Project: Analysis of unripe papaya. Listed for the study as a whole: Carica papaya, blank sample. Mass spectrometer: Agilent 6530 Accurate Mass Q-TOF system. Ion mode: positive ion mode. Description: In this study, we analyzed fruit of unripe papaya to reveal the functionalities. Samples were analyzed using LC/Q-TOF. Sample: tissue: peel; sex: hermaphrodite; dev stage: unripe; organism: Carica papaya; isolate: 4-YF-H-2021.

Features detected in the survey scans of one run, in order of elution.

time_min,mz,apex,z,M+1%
38.91,764.523,1.3e3,-,-
38.91,440.357,2.4e3,-,-
38.93,408.307,1.7e3,-,-
38.93,230.245,1.2e3,-,-
38.95,246.240,1.2e3,-,-
38.97,218.210,1.8e3,-,-
38.97,246.243,1.3e3,-,-
38.99,528.410,2.1e3,-,-
39.01,158.964,1.2e3,-,-
39.03,427.374,1.4e3,-,-
39.04,163.074,1.5e3,-,-
39.06,218.210,1.8e3,-,-
39.07,924.015,2.2e3,-,-
39.08,261.105,1.2e3,-,-
39.08,246.242,1.3e3,-,-
39.09,572.434,2.3e3,-,-
39.11,142.098,1.3e3,-,-
39.12,408.308,1.6e3,-,-
39.14,396.331,2.3e3,-,-
39.14,664.456,1.9e3,-,-
39.16,141.113,1.3e3,-,-
39.16,764.522,2.3e3,-,-
39.18,130.159,2.2e3,-,-
39.21,239.129,1.5e3,-,-
39.21,408.311,1.6e3,-,-
39.23,424.359,1.2e3,-,-
39.27,427.373,1.6e3,-,-
39.28,274.273,2.1e3,-,-
39.28,427.377,1.6e3,-,-
39.30,408.308,1.4e3,-,-
39.30,246.241,1.3e3,-,-
39.30,616.468,1.3e3,-,-
39.33,748.037,1.8e3,-,-
39.33,158.963,1.3e3,-,-
39.37,274.276,1.6e3,-,-
39.38,246.241,1.3e3,-,-
39.40,163.073,1.4e3,-,-
39.40,660.491,1.2e3,-,-
39.42,239.129,1.4e3,-,-
39.47,408.305,1.5e3,-,-
39.48,228.195,1.2e3,-,-
39.49,427.379,1.6e3,-,-
39.50,239.130,1.2e3,-,-
39.52,408.310,1.4e3,-,-
39.52,274.275,1.3e3,-,-
39.52,502.409,1.6e3,-,-
39.54,142.098,1.4e3,-,-
39.54,352.305,1.7e3,-,-
39.57,480.423,1.2e3,-,-
39.59,246.244,1.2e3,-,-
39.62,748.038,1.6e3,-,-
39.62,480.427,1.2e3,-,-
39.63,158.961,1.2e3,-,-
39.64,158.963,1.2e3,-,-
39.65,427.378,1.4e3,-,-
39.65,142.096,1.2e3,-,-
39.66,436.396,1.2e3,-,-
39.67,246.242,1.4e3,-,-
39.67,660.492,1.2e3,-,-
39.67,230.247,1.1e3,-,-
39.69,218.210,2.0e3,-,-
39.69,694.141,2.1e3,-,-
39.69,239.130,1.7e3,-,-
39.69,616.462,1.8e3,-,-
39.70,142.097,1.2e3,-,-
39.73,748.039,1.4e3,-,-
39.73,528.410,2.1e3,-,-
39.73,352.302,1.4e3,-,-
39.75,218.211,1.4e3,-,-
39.77,274.273,1.8e3,-,-
39.77,391.284,1.5e3,-,-
39.84,218.213,1.3e3,-,-
39.88,352.306,1.6e3,-,-
39.90,391.284,1.6e3,-,-
39.90,239.127,1.3e3,-,-
39.92,660.493,1.2e3,-,-
39.93,427.376,1.9e3,-,-
39.93,528.410,1.9e3,-,-
39.93,163.074,1.5e3,-,-
39.93,239.129,1.4e3,-,-
39.94,924.007,1.6e3,-,-
39.96,924.015,2.2e3,-,-
39.97,246.242,1.3e3,-,-
39.99,158.963,1.3e3,-,-
39.99,239.127,1.2e3,-,-
40.00,274.273,1.7e3,-,-
40.00,444.400,1.2e3,-,-
40.02,218.211,1.8e3,-,-
40.04,528.413,1.8e3,-,-
40.04,115.086,2.5e3,-,-
40.05,694.141,2.0e3,-,-
40.05,408.312,1.6e3,-,-
40.05,748.037,1.6e3,-,-
40.05,163.074,1.7e3,-,-
40.09,218.212,1.4e3,-,-
40.09,528.410,2.2e3,-,-
40.10,427.378,1.9e3,-,-
40.13,158.963,1.4e3,-,-
40.13,352.307,1.5e3,-,-
40.16,352.303,1.6e3,-,-
40.16,607.292,1.2e3,-,-
40.17,218.209,1.5e3,-,-
40.19,239.129,1.5e3,-,-
40.23,600.453,1.2e3,-,-
40.23,142.098,1.4e3,-,-
40.24,408.309,1.8e3,-,-
40.27,239.131,1.2e3,-,-
40.29,163.075,1.3e3,-,-
40.33,371.315,1.7e3,-,-
40.34,924.014,2.0e3,-,-
40.34,239.129,1.6e3,-,-
40.34,600.451,1.2e3,-,-
40.35,193.140,1.3e3,-,-
40.35,660.490,1.2e3,-,-
40.36,408.313,1.3e3,-,-
40.37,141.113,1.3e3,-,-
40.38,274.273,2.1e3,-,-
40.38,163.076,1.2e3,-,-
40.39,239.129,1.2e3,-,-
40.41,218.211,1.7e3,-,-
40.41,393.292,1.4e3,-,-
40.44,113.132,1.3e3,-,-
40.46,803.540,1.3e3,-,-
40.46,279.160,2.0e3,-,-
40.47,414.270,1.6e3,-,-
40.47,279.157,2.1e3,-,-
40.47,429.240,1.5e3,-,-
40.47,436.341,1.5e3,-,-
40.48,167.034,1.3e3,-,-
40.49,218.211,1.4e3,-,-
40.50,924.014,2.3e3,-,-
40.50,408.312,1.4e3,-,-
40.51,393.291,2.2e3,-,-
40.51,142.097,1.2e3,-,-
40.52,748.042,1.3e3,-,-
40.54,239.130,1.4e3,-,-
40.54,163.075,1.3e3,-,-
40.54,428.378,1.5e3,-,-
40.55,484.383,2.2e3,-,-
40.57,694.141,2.1e3,1,45
40.57,246.243,1.3e3,-,-
40.58,528.406,1.6e3,-,-
40.60,408.308,1.6e3,-,-
40.60,352.305,1.6e3,-,-
40.62,352.302,1.4e3,-,-
40.63,694.136,1.6e3,-,-
40.64,408.312,1.4e3,-,-
40.67,450.366,1.5e3,-,-
40.70,274.273,1.8e3,-,-
40.72,163.074,1.2e3,-,-
40.72,246.242,1.4e3,-,-
40.74,440.358,2.1e3,1,36
40.75,158.964,1.3e3,-,-
40.75,465.334,1.3e3,-,-
40.77,352.304,1.4e3,-,-
40.79,472.435,2.5e3,-,-
40.79,458.418,1.8e3,-,-
40.79,185.116,1.9e3,-,-
40.80,352.309,1.2e3,-,-
40.81,274.272,1.6e3,-,-
40.82,450.363,2.3e3,-,-
40.82,392.289,1.2e3,-,-
40.83,246.243,1.4e3,-,-
40.83,408.308,1.7e3,-,-
40.85,230.248,2.0e3,-,-
40.91,141.112,1.3e3,-,-
40.94,500.466,2.0e3,1,45
40.94,131.162,1.6e3,-,-
40.95,616.462,1.4e3,-,-
40.97,188.200,1.2e3,-,-
40.97,218.210,1.8e3,-,-
40.98,368.421,1.2e3,-,-
41.03,111.092,2.1e3,-,-
41.03,408.311,1.5e3,-,-
41.03,284.327,1.2e3,-,-
41.04,440.354,1.5e3,-,-
41.04,218.212,1.4e3,-,-
41.06,182.189,3.1e3,-,-
41.08,246.242,1.5e3,-,-
41.10,218.209,1.7e3,-,-
41.11,124.086,1.2e3,-,-
41.11,748.038,1.5e3,-,-
41.11,218.213,1.2e3,-,-
41.12,616.458,1.2e3,-,-
41.12,158.964,1.5e3,-,-
41.13,141.111,1.2e3,-,-
41.13,274.273,2.1e3,-,-
41.14,97.076,2.4e3,-,-
41.16,188.200,2.3e3,-,-
41.18,155.128,1.5e3,-,-
41.21,218.209,1.5e3,-,-
41.22,274.272,1.9e3,-,-
41.23,215.124,1.9e3,-,-
41.23,459.486,1.3e3,-,-
41.24,231.249,2.1e3,-,-
41.24,368.424,2.0e3,-,-
41.28,155.129,1.7e3,-,-
41.30,214.252,1.8e3,-,-
41.32,274.274,1.9e3,-,-
41.32,218.211,1.8e3,-,-
